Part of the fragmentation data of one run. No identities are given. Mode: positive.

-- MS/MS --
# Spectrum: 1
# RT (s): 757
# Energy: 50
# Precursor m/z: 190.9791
49.9907 | 93
70.7784 | 73
76.1092 | 77
83.2940 | 79
98.2529 | 100
162.2633 | 74

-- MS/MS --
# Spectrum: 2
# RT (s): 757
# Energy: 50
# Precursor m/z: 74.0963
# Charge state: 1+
46.0651 | 11
74.0964 | 100

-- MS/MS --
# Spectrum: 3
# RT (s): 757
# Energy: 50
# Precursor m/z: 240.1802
88.9581 | 79
90.0629 | 85
119.7521 | 95
149.9789 | 100

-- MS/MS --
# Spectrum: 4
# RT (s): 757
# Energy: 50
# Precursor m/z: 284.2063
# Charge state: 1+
64.9220 | 87
98.8757 | 95
121.6294 | 100

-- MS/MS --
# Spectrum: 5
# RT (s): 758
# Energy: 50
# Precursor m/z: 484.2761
58.0653 | 100
67.5956 | 62
74.4071 | 67
77.2376 | 71
84.6684 | 66
101.4593 | 76
131.3039 | 66
251.5882 | 79
296.4176 | 70
383.6938 | 74
484.2828 | 89

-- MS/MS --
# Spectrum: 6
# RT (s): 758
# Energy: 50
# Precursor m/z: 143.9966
72.0807 | 100
98.0601 | 39

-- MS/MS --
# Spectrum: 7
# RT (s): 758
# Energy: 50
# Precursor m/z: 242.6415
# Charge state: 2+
54.3961 | 41
58.0651 | 51
67.1206 | 42
69.2173 | 41
72.7303 | 50
75.7097 | 47
84.0806 | 100
88.0393 | 90
101.9761 | 42
103.2400 | 43
138.0504 | 43
191.1171 | 47
215.0514 | 43
240.1702 | 62

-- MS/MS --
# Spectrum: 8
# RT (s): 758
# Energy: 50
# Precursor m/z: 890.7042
432.1841 | 100

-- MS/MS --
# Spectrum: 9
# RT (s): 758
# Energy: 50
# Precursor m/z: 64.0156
53.4953 | 100

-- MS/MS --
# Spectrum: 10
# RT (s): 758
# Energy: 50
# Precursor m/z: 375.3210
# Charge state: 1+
50.8372 | 82
68.9587 | 73
72.8558 | 74
74.5302 | 100
163.7348 | 68
175.3131 | 83
197.3510 | 74

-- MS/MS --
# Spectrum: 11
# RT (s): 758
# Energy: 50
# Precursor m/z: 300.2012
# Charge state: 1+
61.3928 | 76
67.7134 | 78
91.9916 | 90
129.2691 | 88
182.6852 | 100

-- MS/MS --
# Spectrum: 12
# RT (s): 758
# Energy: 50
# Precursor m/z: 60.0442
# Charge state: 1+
42.0338 | 2
42.5548 | 1
43.0178 | 32
60.0443 | 100

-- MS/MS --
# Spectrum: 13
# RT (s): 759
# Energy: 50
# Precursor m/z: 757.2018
84.0808 | 58
86.0962 | 58
110.0717 | 100
244.0466 | 34
308.7147 | 35

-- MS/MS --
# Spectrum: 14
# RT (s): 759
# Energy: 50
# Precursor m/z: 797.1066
1220.7369 | 95
1587.9177 | 100

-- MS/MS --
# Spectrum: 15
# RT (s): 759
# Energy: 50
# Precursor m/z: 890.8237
890.9578 | 100
957.4881 | 57
1251.9143 | 64
3074.9324 | 70
4727.4751 | 70

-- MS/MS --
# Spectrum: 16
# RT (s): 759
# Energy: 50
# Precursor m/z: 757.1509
84.0805 | 70
86.0963 | 57
110.0715 | 100
204.1223 | 33
310.1772 | 32
463.5132 | 31

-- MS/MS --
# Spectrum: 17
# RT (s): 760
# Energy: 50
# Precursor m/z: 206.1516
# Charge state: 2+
58.0651 | 37
84.0810 | 44
111.6695 | 19
206.1524 | 100
241.1539 | 20

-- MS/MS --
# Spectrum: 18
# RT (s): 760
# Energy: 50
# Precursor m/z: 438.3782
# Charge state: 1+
119.4819 | 100
120.4872 | 95
392.6111 | 83

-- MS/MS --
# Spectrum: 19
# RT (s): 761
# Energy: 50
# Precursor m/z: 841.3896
419.3514 | 92
528.0952 | 100

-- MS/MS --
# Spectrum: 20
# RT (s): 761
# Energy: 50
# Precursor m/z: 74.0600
46.0651 | 100
74.0602 | 7

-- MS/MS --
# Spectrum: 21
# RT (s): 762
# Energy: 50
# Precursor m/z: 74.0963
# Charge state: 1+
46.0651 | 11
74.0964 | 100

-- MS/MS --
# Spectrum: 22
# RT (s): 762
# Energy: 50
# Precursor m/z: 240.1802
71.0150 | 93
71.5661 | 90
105.5228 | 100

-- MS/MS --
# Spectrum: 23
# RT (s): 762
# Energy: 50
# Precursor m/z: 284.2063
51.6748 | 100
54.7041 | 79
57.6172 | 86
67.7943 | 75
73.7759 | 87
128.5742 | 87
176.6936 | 86
192.0121 | 87
199.1241 | 80
220.6282 | 87
250.2882 | 91

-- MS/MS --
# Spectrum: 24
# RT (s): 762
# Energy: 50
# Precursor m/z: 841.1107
417.1062 | 100

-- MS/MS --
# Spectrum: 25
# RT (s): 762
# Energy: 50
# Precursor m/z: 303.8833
58.0651 | 29
91.0542 | 100
208.8828 | 6
212.2367 | 21

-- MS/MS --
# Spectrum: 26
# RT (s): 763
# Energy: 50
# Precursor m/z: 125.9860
64.5335 | 26
67.9931 | 20
84.3025 | 24
84.9597 | 27
108.0445 | 100

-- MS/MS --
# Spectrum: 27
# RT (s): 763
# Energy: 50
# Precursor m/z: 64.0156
42.0288 | 100
43.0912 | 96
43.4793 | 86
44.1986 | 89
44.8131 | 95
46.0308 | 81
47.2251 | 99
47.8847 | 96
47.8989 | 93
48.0248 | 89
48.7647 | 83
49.0200 | 80
49.4034 | 88
49.9984 | 81
50.0778 | 83
50.9278 | 90
52.1350 | 82
52.6974 | 96
52.9810 | 83
53.2382 | 87
57.0307 | 86
58.5894 | 87
59.1810 | 94
60.4862 | 92
61.8463 | 89
61.9064 | 75

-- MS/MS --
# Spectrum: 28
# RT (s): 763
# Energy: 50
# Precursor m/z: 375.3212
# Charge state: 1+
99.5305 | 93
99.6404 | 100
123.4187 | 78
213.9390 | 87

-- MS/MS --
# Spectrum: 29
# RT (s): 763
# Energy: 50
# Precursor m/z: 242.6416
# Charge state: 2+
51.7888 | 53
56.0767 | 62
56.4732 | 56
58.0652 | 74
64.2467 | 61
75.7346 | 57
84.0809 | 100
107.5293 | 63
152.6793 | 56
362.8562 | 70

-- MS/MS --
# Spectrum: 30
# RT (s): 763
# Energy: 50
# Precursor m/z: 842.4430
108.0786 | 33
110.0715 | 100
120.0808 | 35
129.1025 | 36
297.6734 | 39

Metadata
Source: Homo sapiens (uninfected)
Acquired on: Thermo Orbitrap Exploris 240
Material: red blood cells
Health: uninfected
Time: 12 h
Dose: 41 µM
This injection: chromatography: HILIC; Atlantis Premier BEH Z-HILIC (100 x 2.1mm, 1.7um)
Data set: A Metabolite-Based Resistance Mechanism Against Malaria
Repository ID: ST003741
